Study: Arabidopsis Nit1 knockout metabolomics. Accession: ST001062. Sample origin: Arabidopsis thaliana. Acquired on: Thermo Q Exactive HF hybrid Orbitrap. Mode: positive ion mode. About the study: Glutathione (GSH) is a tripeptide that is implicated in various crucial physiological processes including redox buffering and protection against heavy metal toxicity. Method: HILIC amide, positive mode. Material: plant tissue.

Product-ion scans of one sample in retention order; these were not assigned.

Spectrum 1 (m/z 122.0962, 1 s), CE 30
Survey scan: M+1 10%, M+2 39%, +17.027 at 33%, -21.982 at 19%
104.0311: 1,
122.0965: 100

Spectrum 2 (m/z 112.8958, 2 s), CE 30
59.2757: 45,
69.3224: 40,
81.5078: 45,
110.2728: 42,
112.8957: 100

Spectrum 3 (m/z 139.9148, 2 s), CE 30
50.5379: 96,
51.8433: 94,
67.2368: 88,
70.4237: 90,
72.7790: 93,
111.5129: 100,
119.2313: 93,
133.3876: 91

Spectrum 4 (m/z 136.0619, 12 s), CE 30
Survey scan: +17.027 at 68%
68.8948: 2,
136.0619: 100

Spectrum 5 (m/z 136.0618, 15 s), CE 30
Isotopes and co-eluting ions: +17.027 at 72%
83.0720: 2,
136.0619: 100

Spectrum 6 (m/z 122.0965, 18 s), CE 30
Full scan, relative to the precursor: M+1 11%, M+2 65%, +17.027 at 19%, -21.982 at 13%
79.0545: 1,
122.0965: 100

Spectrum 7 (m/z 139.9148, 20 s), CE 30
58.9823: 100,
60.7059: 81,
90.5271: 84,
104.2999: 97,
118.3791: 89,
121.9927: 100,
131.4988: 82

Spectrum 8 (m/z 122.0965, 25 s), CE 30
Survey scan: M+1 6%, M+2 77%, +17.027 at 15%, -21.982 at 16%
79.0546: 1,
122.0965: 100

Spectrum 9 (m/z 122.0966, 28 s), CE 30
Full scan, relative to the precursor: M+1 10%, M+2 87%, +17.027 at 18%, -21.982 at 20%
79.0545: 1,
122.0966: 100

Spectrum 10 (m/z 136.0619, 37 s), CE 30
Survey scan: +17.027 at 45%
136.0215: 24,
136.0619: 100,
136.0873: 4,
136.1121: 3

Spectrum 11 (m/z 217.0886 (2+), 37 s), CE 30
53.0387: 3,
56.2707: 3,
57.0702: 16,
58.0736: 4,
65.4889: 3,
95.0490: 21,
96.0527: 29,
102.9776: 3,
106.0481: 14,
142.9961: 83,
143.9992: 100,
160.0221: 55,
161.0258: 87,
182.4715: 3,
187.7576: 3,
217.0893: 15,
404.4705: 5

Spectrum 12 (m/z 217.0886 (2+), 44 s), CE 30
57.0701: 6,
58.0736: 7,
95.0490: 22,
96.0527: 25,
105.0448: 4,
106.0482: 9,
124.6986: 4,
142.9960: 88,
143.9995: 100,
160.0223: 58,
161.0259: 83,
162.2148: 4,
171.3091: 3,
217.0882: 20,
238.1195: 5,
241.9143: 4,
259.3165: 3,
373.7712: 4

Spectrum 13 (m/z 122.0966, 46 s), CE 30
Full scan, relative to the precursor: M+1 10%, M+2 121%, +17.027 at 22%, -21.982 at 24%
79.0541: 1,
122.0965: 100

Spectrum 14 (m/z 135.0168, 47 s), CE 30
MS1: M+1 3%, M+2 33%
51.3633: 86,
51.8280: 84,
53.4787: 90,
85.2157: 93,
91.8773: 98,
92.7198: 100

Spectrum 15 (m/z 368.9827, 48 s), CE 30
135.0167: 100,
196.2050: 9,
327.0774: 15,
348.7049: 10

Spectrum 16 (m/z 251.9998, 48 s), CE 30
53.4640: 25,
54.3499: 28,
66.7263: 27,
77.2739: 32,
135.0170: 40,
161.6110: 29,
216.1924: 56,
216.2168: 100

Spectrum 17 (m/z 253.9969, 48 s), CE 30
55.2442: 11,
74.9325: 11,
80.4011: 10,
81.2800: 11,
94.6695: 14,
117.4792: 10,
213.0914: 100

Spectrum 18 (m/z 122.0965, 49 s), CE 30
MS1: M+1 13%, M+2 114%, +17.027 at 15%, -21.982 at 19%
107.0734: 1,
122.0965: 100

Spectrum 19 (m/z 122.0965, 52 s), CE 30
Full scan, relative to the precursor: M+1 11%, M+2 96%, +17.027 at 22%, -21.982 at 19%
79.0544: 1,
122.0965: 100

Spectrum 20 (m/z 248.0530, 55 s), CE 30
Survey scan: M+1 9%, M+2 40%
62.0106: 1,
62.0143: 1,
200.0497: 17,
225.0429: 1,
248.0530: 100

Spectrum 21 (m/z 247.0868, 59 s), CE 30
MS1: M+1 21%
57.0701: 2,
71.0857: 2,
85.1013: 2,
89.0597: 3,
107.0704: 3,
247.0867: 100

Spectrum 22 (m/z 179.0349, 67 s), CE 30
55.0546: 12,
56.0579: 13,
65.0057: 1,
71.9904: 14,
72.9894: 2,
72.9937: 6,
73.0285: 2,
73.0648: 1,
89.0597: 1,
99.0633: 1,
114.0373: 38,
115.0410: 100,
119.0526: 6,
119.0726: 2,
120.0562: 15,
179.0383: 5

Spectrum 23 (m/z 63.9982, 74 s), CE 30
50.4687: 100

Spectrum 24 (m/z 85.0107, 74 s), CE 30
60.0863: 1,
85.0107: 100

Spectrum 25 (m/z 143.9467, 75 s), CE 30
74.8996: 82,
80.9286: 100

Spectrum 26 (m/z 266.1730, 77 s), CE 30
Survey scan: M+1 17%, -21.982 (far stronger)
266.1729: 100

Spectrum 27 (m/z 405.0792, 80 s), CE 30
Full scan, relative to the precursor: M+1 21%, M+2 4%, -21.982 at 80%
373.1413: 1,
405.0794: 100

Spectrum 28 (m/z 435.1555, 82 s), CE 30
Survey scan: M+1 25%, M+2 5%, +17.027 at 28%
130.0652: 100,
306.0975: 2,
318.0974: 4

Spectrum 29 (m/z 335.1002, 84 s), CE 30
122.0602: 3,
160.0757: 100,
164.0705: 19,
182.0814: 21,
335.0996: 8

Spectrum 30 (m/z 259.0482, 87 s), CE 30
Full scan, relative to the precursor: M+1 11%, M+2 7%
125.9549: 2,
259.0482: 100

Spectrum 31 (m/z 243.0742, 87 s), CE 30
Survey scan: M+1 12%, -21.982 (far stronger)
243.0739: 100

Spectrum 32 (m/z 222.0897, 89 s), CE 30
162.0548: 2,
163.0584: 6,
176.0707: 14,
177.0740: 100,
205.0690: 20

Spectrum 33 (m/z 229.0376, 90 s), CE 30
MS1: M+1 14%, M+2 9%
93.8617: 11,
229.0369: 100

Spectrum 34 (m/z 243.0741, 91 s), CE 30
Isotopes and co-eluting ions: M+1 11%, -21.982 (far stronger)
243.0160: 1,
243.0741: 100

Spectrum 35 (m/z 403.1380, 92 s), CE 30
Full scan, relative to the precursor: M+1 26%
58.4918: 2,
86.7750: 1,
98.7337: 1,
137.6227: 1,
197.1706: 1,
212.6548: 11,
212.6793: 5,
213.0636: 100,
237.7012: 2,
304.2200: 2

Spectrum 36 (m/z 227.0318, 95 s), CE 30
227.0691: 28,
227.1271: 52,
227.1777: 28,
227.2199: 100

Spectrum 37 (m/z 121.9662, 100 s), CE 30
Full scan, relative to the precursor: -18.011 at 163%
67.0376: 5,
79.0544: 5,
93.0448: 23,
94.0481: 100

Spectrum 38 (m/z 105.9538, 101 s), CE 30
60.0447: 3,
64.9274: 100

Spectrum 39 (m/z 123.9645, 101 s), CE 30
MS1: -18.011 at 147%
83.0605: 100,
96.0447: 12,
107.0602: 13,
107.0857: 12

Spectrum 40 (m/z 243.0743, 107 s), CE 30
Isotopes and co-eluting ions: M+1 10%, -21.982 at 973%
216.8252: 4,
243.0742: 100

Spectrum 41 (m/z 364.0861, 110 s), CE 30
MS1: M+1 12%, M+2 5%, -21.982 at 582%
170.0610: 100,
202.0519: 2,
217.0142: 66,
219.2727: 2,
364.0876: 2

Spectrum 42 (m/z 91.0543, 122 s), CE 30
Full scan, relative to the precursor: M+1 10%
65.0388: 15,
91.0543: 100

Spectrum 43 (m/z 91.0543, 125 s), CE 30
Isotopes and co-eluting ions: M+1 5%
65.0388: 16,
91.0543: 100

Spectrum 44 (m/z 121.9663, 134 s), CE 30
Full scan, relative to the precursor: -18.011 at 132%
79.0545: 100,
106.0734: 65,
107.0494: 93

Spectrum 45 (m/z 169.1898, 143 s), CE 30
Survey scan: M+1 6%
59.0494: 9,
101.0597: 100,
169.1897: 69

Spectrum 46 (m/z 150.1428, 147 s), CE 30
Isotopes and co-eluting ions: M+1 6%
60.0811: 8,
91.0692: 100,
150.1427: 28

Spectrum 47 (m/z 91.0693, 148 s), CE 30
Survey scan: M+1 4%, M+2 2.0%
65.0387: 1,
91.0692: 100

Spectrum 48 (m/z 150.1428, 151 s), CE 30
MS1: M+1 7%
60.0811: 9,
91.0693: 100,
150.1429: 29

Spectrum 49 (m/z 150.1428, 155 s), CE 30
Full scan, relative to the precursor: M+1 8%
60.0811: 8,
91.0692: 100,
150.1428: 27

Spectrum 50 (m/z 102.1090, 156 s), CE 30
58.0654: 39,
72.0808: 18,
74.0965: 100

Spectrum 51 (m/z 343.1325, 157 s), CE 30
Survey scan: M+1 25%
130.0652: 100

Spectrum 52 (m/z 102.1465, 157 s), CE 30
58.0654: 38,
72.0809: 17,
74.0965: 100

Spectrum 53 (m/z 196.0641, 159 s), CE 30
81.0699: 6,
84.0445: 7,
95.0858: 7,
100.0755: 7,
196.0642: 100

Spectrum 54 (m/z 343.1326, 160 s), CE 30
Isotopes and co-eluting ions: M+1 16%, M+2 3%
130.0652: 100

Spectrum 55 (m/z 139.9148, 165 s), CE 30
67.9900: 100

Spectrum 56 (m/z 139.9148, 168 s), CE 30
74.7272: 100,
96.7480: 85

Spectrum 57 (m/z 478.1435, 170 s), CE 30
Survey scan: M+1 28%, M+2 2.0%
316.0904: 100,
478.1431: 22

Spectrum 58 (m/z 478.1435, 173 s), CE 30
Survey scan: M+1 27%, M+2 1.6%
316.0903: 100,
358.1010: 1,
478.1430: 25

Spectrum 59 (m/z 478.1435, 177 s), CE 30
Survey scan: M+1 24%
316.0903: 100,
478.1431: 23

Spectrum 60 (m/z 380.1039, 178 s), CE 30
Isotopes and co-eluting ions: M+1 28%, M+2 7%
85.0285: 3,
203.0275: 10,
218.0510: 100
